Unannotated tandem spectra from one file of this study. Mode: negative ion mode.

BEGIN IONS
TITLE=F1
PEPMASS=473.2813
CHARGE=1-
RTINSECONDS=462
78.9578 2
79.9562 6
80.9641 9
96.9591 1
106.9798 2
124.0064 1
205.1581 10
206.1613 1
267.1131 2
457.2473 5
458.2566 1
473.2862 100
END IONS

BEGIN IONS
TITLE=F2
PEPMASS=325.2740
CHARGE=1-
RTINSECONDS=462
170.0029 5
183.0120 100
184.0185 19
197.0261 18
198.0338 13
255.2321 26
325.2766 16
END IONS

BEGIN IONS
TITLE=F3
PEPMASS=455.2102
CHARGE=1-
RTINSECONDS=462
99.9246 5
100.9327 35
115.9194 100
116.9270 8
END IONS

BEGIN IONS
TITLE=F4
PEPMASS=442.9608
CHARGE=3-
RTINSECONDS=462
96.9594 100
98.9546 23
99.9237 13
100.9321 25
115.9201 67
116.9270 21
162.8380 18
267.2307 12
321.2894 12
359.1512 15
365.3196 37
409.3073 12
424.1558 20
425.1522 17
END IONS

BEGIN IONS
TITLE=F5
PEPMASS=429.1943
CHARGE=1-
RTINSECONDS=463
59.0127 6
80.9640 6
99.9246 8
100.9327 83
101.9328 4
115.9195 100
116.9270 17
172.9529 6
END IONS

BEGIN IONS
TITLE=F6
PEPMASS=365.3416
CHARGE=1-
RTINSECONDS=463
78.9576 2
79.9561 2
80.9640 6
82.9598 1
96.9589 18
97.9296 1
98.9550 1
111.0552 2
252.2687 1
264.2678 2
293.2965 1
321.2882 11
322.2919 1
365.3439 100
END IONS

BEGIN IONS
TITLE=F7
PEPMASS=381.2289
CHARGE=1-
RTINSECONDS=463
78.9578 4
79.9561 13
80.9641 54
82.9601 22
96.9590 100
116.0699 6
122.9748 7
253.0876 7
363.1756 5
END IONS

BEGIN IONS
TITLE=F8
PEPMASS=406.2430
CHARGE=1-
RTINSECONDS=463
78.9577 3
79.9562 14
80.9642 41
95.9331 57
96.9417 11
96.9591 55
99.9250 4
116.9270 4
122.9752 19
124.0062 6
279.2685 3
282.2774 35
363.1819 11
406.2486 100
END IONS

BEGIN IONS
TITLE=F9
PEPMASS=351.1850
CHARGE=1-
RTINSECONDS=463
80.9641 41
96.9590 11
147.0832 30
307.1238 100
308.1202 12
335.1512 86
336.1546 12
END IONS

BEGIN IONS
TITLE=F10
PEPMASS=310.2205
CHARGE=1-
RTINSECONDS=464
57.9746 13
96.9593 4
170.0026 5
183.0122 100
184.0185 15
197.0261 7
198.0338 6
283.2121 7
310.2207 24
END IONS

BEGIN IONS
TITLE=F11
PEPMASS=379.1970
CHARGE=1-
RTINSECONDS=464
80.9640 100
96.9590 7
116.9272 5
END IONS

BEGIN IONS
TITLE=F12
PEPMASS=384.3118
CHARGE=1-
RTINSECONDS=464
74.0235 100
294.2802 7
296.2955 8
306.2808 4
307.2736 7
322.2747 26
322.3119 4
340.2864 34
384.3104 4
END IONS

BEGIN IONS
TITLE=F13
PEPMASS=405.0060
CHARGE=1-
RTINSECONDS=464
79.9561 37
80.9641 86
95.9330 14
96.9590 100
99.9248 46
106.9796 6
115.9198 18
116.9272 45
119.9742 25
120.9589 7
124.0062 33
137.9862 12
279.2673 7
282.2800 7
END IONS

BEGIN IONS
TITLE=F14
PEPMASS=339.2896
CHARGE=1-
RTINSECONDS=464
183.0120 100
184.0185 24
197.0253 5
198.0339 4
END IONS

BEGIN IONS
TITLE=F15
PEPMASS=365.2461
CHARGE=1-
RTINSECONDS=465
78.9577 5
79.9560 8
80.9640 20
96.9589 100
97.9296 4
111.0555 6
264.2678 4
321.2877 23
END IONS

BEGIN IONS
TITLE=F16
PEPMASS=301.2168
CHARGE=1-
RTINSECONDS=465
78.9577 88
284.9944 10
301.2177 100
END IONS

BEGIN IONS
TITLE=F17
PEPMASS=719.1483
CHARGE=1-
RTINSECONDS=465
59.0127 11
61.9871 15
78.9578 100
79.9560 10
96.9589 19
99.9237 9
137.0595 11
152.9946 26
253.2174 9
255.2322 16
281.2456 29
282.2516 11
311.1673 19
325.1823 28
END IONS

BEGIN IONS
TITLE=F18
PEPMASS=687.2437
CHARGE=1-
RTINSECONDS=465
78.9577 62
79.9560 14
80.9640 17
96.9589 28
116.9270 17
152.9946 16
301.0219 15
303.0897 100
311.1673 11
325.1823 19
339.1981 19
419.1161 62
420.1225 16
687.2484 33
END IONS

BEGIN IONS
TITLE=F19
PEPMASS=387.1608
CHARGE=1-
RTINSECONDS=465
74.0237 10
79.9562 60
80.9641 100
106.9799 14
115.9196 4
124.0064 8
307.1236 9
335.1504 8
END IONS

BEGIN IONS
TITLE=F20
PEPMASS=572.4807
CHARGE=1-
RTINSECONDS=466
59.0127 13
61.9876 10
78.9576 34
79.9559 50
80.9639 100
96.9588 90
115.9196 6
116.9270 15
124.0061 8
152.9946 18
177.0361 13
241.2159 88
242.2204 23
317.0171 6
END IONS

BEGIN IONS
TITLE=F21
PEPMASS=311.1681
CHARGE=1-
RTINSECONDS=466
183.0121 22
184.0185 4
197.0263 1
198.0339 1
311.1673 100
END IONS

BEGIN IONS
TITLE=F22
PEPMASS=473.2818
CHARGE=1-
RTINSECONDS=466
78.9578 2
79.9562 6
80.9642 9
96.9592 1
106.9799 2
115.9196 1
124.0064 1
162.8372 1
205.1580 10
206.1613 1
267.1133 2
457.2469 4
458.2550 1
473.2862 100
END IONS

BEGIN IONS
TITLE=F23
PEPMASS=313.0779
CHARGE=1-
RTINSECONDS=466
74.9893 19
91.0208 100
93.0001 5
183.0117 20
184.0150 21
185.0066 10
255.2317 24
END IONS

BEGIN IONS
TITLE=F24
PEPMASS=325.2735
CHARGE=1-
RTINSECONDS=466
170.0033 4
183.0120 100
184.0187 18
197.0262 19
198.0339 12
255.2324 4
325.2766 6
END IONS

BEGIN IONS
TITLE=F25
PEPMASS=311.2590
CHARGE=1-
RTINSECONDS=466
183.0119 100
184.0186 16
197.0260 5
198.0334 5
311.2556 6
END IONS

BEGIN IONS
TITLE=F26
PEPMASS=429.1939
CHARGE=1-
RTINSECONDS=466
80.9640 5
99.9247 8
100.9327 68
115.9195 100
116.9188 5
116.9270 20
172.9532 8
END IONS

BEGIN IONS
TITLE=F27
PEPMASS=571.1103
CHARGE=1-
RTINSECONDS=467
59.0127 7
61.9871 8
78.9578 61
79.9561 56
80.9641 77
83.0486 13
96.9591 57
99.9248 8
116.9270 18
124.0061 6
152.9945 45
241.2169 100
255.2322 14
367.0833 7
END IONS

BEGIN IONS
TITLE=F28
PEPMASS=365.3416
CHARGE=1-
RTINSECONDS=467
78.9577 2
79.9560 3
80.9640 7
96.9589 30
111.0551 3
252.2684 1
264.2677 2
321.2885 11
365.3446 100
END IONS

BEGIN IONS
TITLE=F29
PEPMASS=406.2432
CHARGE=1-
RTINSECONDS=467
78.9579 3
79.9562 8
80.9642 21
95.9332 52
96.9408 11
96.9591 24
99.9250 2
110.9839 3
122.9752 7
124.0066 6
282.2776 36
283.2837 3
363.1825 15
406.2487 100
END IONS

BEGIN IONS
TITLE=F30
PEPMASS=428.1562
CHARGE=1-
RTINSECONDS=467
99.9247 7
100.9328 37
113.9253 5
115.9196 100
116.9270 14
172.9532 5
END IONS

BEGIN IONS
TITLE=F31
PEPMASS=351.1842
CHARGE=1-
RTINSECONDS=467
80.9640 21
96.9588 5
112.9357 11
147.0829 30
307.1231 100
308.1252 12
335.1503 81
336.1537 12
END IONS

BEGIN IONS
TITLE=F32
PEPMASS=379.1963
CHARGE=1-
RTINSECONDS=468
79.9561 10
80.9640 100
96.9589 18
99.9248 24
100.9325 4
115.9195 11
116.9270 32
124.0061 5
END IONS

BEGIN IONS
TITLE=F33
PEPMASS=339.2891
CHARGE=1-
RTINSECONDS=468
74.0237 7
170.0029 4
183.0120 100
184.0186 20
197.0261 6
198.0335 5
END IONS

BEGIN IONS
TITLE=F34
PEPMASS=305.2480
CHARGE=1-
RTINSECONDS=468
59.0128 13
79.9561 4
80.9640 1
83.0486 2
233.2281 1
261.2598 3
287.2384 2
303.2318 1
305.2485 100
END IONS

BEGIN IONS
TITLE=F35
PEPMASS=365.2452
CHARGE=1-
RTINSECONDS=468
74.0235 5
78.9576 9
79.9560 11
80.9640 36
81.9521 4
96.9588 100
98.9550 6
111.0552 22
252.2684 7
255.2322 5
262.2552 4
264.2673 14
321.2881 84
322.2933 7
END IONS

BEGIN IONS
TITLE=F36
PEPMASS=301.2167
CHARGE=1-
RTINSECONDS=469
78.9578 57
284.9901 9
301.2186 100
END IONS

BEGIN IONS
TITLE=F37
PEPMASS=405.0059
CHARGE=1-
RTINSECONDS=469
79.9562 38
80.9642 93
95.9331 13
96.9592 60
99.9251 76
100.9317 13
106.9800 14
115.9199 31
116.9273 54
119.9746 32
120.9595 11
124.0065 100
130.0859 9
137.9864 16
END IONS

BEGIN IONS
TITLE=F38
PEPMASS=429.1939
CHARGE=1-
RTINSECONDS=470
80.9640 5
99.9247 5
100.9328 67
115.9196 100
116.9188 5
116.9270 9
END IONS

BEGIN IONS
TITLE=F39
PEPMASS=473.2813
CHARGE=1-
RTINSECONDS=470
78.9578 2
79.9561 7
80.9641 10
82.9601 1
96.9591 1
106.9798 2
124.0063 2
162.8375 1
205.1581 10
206.1611 1
267.1136 2
457.2463 4
458.2577 1
473.2862 100
END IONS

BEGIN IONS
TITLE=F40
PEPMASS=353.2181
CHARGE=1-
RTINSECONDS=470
74.0234 68
79.9558 11
96.9587 100
99.9246 6
114.0549 6
116.9267 12
122.9747 7
183.0112 68
184.0175 7
197.0280 16
265.2516 7
309.1189 25
309.2834 6
337.1529 18
END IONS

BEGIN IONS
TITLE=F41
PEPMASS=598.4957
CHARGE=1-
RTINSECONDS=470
61.9871 19
78.9577 100
79.9560 22
80.9640 35
83.0494 6
95.9511 9
96.9589 7
96.9677 7
152.9945 61
223.0259 6
226.9963 20
241.0113 32
283.2626 71
315.0502 10
END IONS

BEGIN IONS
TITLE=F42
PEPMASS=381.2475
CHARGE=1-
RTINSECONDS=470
78.9577 2
79.9560 4
80.9639 6
82.9601 2
96.9588 30
122.9747 2
126.8806 2
239.0739 3
253.0907 7
267.1070 3
363.2223 1
381.2437 100
END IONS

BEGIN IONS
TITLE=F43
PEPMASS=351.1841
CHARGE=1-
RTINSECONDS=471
79.9562 8
80.9641 38
96.9590 18
112.9359 14
147.0833 33
306.9042 4
307.1240 100
307.2705 5
308.1201 14
335.1513 90
336.1552 13
END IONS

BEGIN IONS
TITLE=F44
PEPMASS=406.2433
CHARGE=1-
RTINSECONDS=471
78.9578 7
79.9561 24
80.9641 67
95.9330 34
96.9416 7
96.9590 40
106.9797 31
110.9834 6
122.9750 9
124.0062 63
282.2813 23
362.2814 12
363.1878 50
406.2487 100
END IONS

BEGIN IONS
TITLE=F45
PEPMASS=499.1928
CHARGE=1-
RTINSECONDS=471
79.9561 20
80.9641 70
96.9590 100
99.9248 60
100.9327 20
111.9287 20
113.9238 11
115.9197 53
116.9272 19
125.0955 17
132.9053 35
210.9566 35
255.2320 18
303.2317 10
END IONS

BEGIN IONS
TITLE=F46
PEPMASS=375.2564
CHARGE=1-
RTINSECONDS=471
78.9577 55
79.9561 42
80.9640 100
81.9521 4
91.0210 8
94.9799 17
96.9589 7
137.1302 12
226.9967 45
375.2585 41
END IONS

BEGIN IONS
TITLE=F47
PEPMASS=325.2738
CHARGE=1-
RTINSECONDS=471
183.0118 100
184.0185 18
197.0261 19
198.0335 10
255.2305 4
325.2766 4
END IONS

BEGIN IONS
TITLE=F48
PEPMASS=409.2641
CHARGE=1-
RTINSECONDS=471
78.9577 9
79.9561 8
80.9640 13
96.9589 63
110.9836 5
122.9749 4
152.9821 3
152.9945 3
255.2315 12
365.1858 7
391.3234 3
409.2628 100
END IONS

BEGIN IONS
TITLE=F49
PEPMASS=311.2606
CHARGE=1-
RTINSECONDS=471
183.0120 100
184.0184 22
197.0258 4
198.0335 5
END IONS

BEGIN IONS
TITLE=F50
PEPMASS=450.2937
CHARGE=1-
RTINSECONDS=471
59.0127 5
78.9578 100
79.9561 9
80.9641 98
96.9590 14
140.0109 24
152.9948 5
179.0382 17
196.0385 30
226.9967 12
253.2526 22
255.2329 4
414.1867 4
450.2957 25
END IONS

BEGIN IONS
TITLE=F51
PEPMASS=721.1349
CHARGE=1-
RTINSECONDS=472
78.9576 100
79.9560 25
80.9640 22
91.0207 66
96.9589 44
116.9270 26
152.9945 53
165.0410 39
223.0296 56
255.2317 70
281.2514 42
283.2622 23
301.0219 20
311.1732 16
END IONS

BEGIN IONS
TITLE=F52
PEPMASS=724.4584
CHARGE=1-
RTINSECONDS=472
99.9250 50
115.9198 11
116.9272 21
157.9661 27
255.2321 100
256.2378 9
355.1581 7
358.1807 11
651.4250 6
END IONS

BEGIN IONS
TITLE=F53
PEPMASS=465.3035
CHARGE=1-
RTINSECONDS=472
96.9588 100
465.2974 50
END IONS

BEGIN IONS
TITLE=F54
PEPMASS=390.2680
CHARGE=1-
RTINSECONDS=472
59.0127 22
79.9560 15
80.9640 6
95.9330 1
106.9796 8
124.0060 5
324.2898 1
390.2711 100
END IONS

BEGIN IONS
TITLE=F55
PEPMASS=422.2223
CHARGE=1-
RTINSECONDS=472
64.9515 5
74.0234 7
78.9576 7
79.9560 9
80.9639 19
96.9414 100
122.9747 10
139.9838 12
298.2543 4
404.2429 8
422.2189 52
END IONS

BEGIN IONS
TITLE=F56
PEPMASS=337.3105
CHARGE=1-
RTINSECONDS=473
59.0128 2
79.9562 2
94.9350 29
96.9588 36
122.9748 2
225.0735 2
255.2308 5
293.2839 5
337.3121 100
END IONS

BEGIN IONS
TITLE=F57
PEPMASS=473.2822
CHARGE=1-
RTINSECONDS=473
78.9578 2
79.9561 11
80.9640 17
82.9600 1
96.9588 1
106.9797 4
124.0062 3
205.1580 10
206.1630 1
267.1132 2
457.2462 4
458.2549 1
473.2861 100
END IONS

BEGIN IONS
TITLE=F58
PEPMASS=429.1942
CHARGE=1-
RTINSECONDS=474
79.9561 5
80.9641 16
100.9329 35
115.9197 100
116.9188 4
116.9270 6
128.0348 4
END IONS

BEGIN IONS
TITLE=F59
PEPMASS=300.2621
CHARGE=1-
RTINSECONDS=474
59.0126 11
78.9577 55
252.2418 4
253.2516 77
254.2582 96
255.2584 5
283.9947 8
300.2604 100
END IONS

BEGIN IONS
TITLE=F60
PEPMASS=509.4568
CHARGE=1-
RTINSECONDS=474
78.9577 100
79.9561 10
80.9640 16
96.9589 11
152.9946 21
223.0293 8
226.9967 10
281.2466 72
282.2517 10
447.4575 48
448.4567 8
465.4710 36
491.4466 41
509.4572 64
END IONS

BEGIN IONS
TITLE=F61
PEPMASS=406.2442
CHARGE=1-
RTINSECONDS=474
79.9560 23
80.9640 48
96.9588 6
106.9796 59
124.0060 100
133.9907 4
372.2551 9
406.2485 85
END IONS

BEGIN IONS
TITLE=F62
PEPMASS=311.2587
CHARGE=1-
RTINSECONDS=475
183.0120 100
184.0186 27
198.0336 5
311.2556 9
END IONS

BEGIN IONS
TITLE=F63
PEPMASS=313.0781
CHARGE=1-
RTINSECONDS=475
74.9895 8
75.0076 14
91.0210 43
183.0119 19
184.0152 18
185.0062 8
255.2320 100
283.2622 31
END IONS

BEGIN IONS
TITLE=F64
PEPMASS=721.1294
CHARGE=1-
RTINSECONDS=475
78.9579 43
79.9560 12
91.0211 26
96.9590 27
99.9249 100
115.9199 24
116.9270 14
149.0070 13
152.9942 23
165.0387 22
223.0261 34
255.2327 45
281.2480 24
398.2126 12
END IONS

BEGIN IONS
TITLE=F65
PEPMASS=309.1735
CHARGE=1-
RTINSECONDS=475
57.9745 10
79.9559 4
96.9588 74
122.9749 3
263.2357 4
265.2518 31
266.2564 4
283.2087 4
309.1732 100
END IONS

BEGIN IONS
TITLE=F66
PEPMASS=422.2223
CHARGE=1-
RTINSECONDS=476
74.0235 8
78.9577 14
79.9560 13
80.9640 27
95.9329 5
96.9415 100
96.9589 19
96.9681 10
122.9749 22
124.0063 6
139.9841 12
255.2337 5
404.2446 10
422.2194 52
END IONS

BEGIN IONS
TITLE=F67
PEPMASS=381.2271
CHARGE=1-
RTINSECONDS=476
79.9560 9
80.9640 5
96.9589 100
99.9247 10
116.9270 14
122.9749 7
253.0878 6
255.2324 9
END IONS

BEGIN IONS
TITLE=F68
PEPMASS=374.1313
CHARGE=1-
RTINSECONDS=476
59.0127 73
78.9577 37
79.9560 100
80.9640 49
91.0208 28
99.9247 79
115.9196 16
116.9270 16
118.8979 66
134.8943 9
135.9007 36
226.9965 33
338.1540 35
374.1289 28
END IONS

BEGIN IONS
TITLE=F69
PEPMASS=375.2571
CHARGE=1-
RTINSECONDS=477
59.0128 5
78.9577 60
79.9560 28
80.9640 100
91.0210 8
94.9799 8
96.9590 14
99.9248 17
118.8980 8
120.8951 6
137.1303 7
226.9968 46
339.1581 7
375.2585 34
END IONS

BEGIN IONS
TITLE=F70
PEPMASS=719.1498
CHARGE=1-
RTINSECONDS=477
59.0127 18
61.9871 13
78.9577 100
80.9640 12
96.9589 24
97.9306 15
99.9248 12
152.9935 27
253.2174 22
255.2320 33
281.2471 54
282.2516 12
311.1673 11
325.1823 20
END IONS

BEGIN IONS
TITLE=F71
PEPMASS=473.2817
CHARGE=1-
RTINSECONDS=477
78.9577 2
79.9561 10
80.9640 15
82.9598 1
96.9587 1
106.9797 4
124.0061 3
205.1579 11
206.1618 1
267.1136 2
457.2466 4
458.2563 1
473.2862 100
END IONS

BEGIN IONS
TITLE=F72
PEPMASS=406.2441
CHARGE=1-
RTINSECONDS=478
79.9560 21
80.9640 32
106.9796 57
124.0061 100
372.2556 9
406.2485 79
END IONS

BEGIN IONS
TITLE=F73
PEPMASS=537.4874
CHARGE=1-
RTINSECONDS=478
78.9576 8
80.9638 9
237.2217 8
255.2328 60
256.2336 7
280.2622 11
281.2463 100
282.2522 13
309.2792 8
475.4830 15
493.4995 8
519.4790 32
520.4847 8
537.4868 46
END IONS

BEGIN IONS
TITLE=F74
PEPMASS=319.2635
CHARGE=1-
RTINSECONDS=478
59.0128 7
79.9561 7
80.9641 74
319.2653 100
END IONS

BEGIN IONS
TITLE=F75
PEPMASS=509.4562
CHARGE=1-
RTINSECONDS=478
59.0127 9
78.9577 100
79.9561 11
80.9640 15
96.9590 9
152.9945 23
226.9967 11
281.2463 84
282.2521 11
447.4573 49
448.4636 8
465.4703 42
491.4463 32
509.4570 61
END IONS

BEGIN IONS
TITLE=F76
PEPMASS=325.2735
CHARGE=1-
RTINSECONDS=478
170.0029 4
183.0120 100
184.0187 15
197.0261 10
198.0335 7
325.2766 5
END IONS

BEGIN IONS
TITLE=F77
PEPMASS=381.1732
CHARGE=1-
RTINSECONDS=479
84.9376 10
96.9590 35
99.9248 56
100.9328 18
115.9197 21
116.9271 100
117.9269 5
255.2318 5
381.1724 25
END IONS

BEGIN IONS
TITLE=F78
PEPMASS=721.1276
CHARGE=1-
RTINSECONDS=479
78.9577 35
79.9560 10
91.0208 35
96.9589 13
99.9248 100
100.9328 10
115.9196 23
116.9268 18
149.0090 18
152.9940 14
165.0408 28
223.0259 49
255.2322 11
281.2462 33
END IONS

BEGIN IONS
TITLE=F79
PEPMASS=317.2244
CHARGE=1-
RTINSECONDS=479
59.0127 29
63.9611 18
64.9516 24
78.9577 92
79.9559 100
80.9638 68
91.0209 22
93.0174 18
96.9589 35
116.9270 29
256.2374 71
257.2401 16
272.9485 50
315.2672 41
END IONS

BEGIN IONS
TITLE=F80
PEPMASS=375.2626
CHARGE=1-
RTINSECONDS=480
78.9577 69
79.9561 29
80.9640 100
91.0209 8
94.9799 6
96.9589 55
99.9248 16
100.9254 6
118.8981 8
120.8951 5
137.1303 11
226.9967 58
339.1576 6
375.2582 76
END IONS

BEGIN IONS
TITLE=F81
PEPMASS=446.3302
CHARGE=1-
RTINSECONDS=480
61.9871 1
78.9578 2
79.9561 18
80.9641 19
96.9589 9
106.9797 8
124.0059 6
162.8372 1
164.8363 17
208.9762 2
223.0298 4
225.0055 7
316.3033 1
446.3312 100
END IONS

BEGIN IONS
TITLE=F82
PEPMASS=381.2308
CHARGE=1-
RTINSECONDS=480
84.9375 7
96.9588 34
99.9247 58
100.9326 14
115.9195 25
116.9269 100
255.2316 5
369.1749 4
381.2363 77
END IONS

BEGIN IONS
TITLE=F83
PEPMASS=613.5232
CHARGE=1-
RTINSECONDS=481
78.9578 24
79.9561 9
80.9642 6
83.0494 17
96.9589 9
145.0493 6
255.2328 16
281.2466 100
282.2519 14
283.1081 9
283.2622 4
END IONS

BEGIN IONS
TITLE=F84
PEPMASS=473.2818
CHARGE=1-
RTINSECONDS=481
69.0334 3
78.9578 3
79.9562 11
80.9641 16
96.9592 1
106.9799 4
113.0235 1
124.0062 3
205.1581 12
267.1137 3
281.2463 1
457.2469 4
458.2527 1
473.2862 100
END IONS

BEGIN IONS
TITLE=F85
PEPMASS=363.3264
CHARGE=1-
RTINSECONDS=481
59.0128 5
79.9561 30
80.9641 38
82.9602 7
95.9330 5
96.9590 41
281.2468 29
282.2518 2
299.2411 2
319.3028 2
363.3298 100
END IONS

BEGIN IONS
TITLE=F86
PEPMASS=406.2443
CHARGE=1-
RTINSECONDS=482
79.9560 22
80.9640 32
106.9796 57
124.0060 100
372.2556 9
406.2481 81
END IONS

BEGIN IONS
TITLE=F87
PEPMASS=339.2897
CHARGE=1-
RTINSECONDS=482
74.0237 6
170.0028 4
183.0118 100
184.0186 14
197.0259 7
198.0335 5
255.2319 26
339.2919 7
END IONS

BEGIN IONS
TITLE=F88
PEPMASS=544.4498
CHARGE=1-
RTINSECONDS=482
59.0127 5
61.9876 5
78.9577 30
79.9560 81
80.9640 100
81.9521 4
82.9601 5
95.9511 8
96.9588 89
124.0061 8
152.9949 16
225.2231 4
239.2380 7
301.0051 5
END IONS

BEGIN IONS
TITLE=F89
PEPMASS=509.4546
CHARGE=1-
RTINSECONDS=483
78.9578 100
79.9562 12
80.9642 12
152.9946 17
223.0252 7
226.9966 13
280.2667 7
281.2461 63
282.2509 7
447.4579 57
448.4644 11
465.4710 20
491.4460 30
509.4574 67
END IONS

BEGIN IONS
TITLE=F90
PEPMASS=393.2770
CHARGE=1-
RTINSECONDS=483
66.0827 5
72.9189 5
78.9577 8
79.9568 22
80.9638 100
81.9521 10
82.9601 10
87.0074 10
96.9589 18
108.9754 7
112.9357 21
190.0361 6
301.0163 9
END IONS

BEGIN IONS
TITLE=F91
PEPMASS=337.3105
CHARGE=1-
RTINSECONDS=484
59.0129 7
80.9639 6
94.9351 96
96.9589 47
225.0733 5
255.2306 28
293.2834 26
337.3121 100
END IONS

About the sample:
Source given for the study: Rattus norvegicus
Acquired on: Thermo Q Exactive HF-X Orbitrap
Method: negative ion mode, reversed phase HSS T3
Sample: material: Rat H9C2 cell line; chromatography: Reversed phase; ACQUITY UPLC HSS T3 (100 x 2.1mm,1.8um)
Dataset: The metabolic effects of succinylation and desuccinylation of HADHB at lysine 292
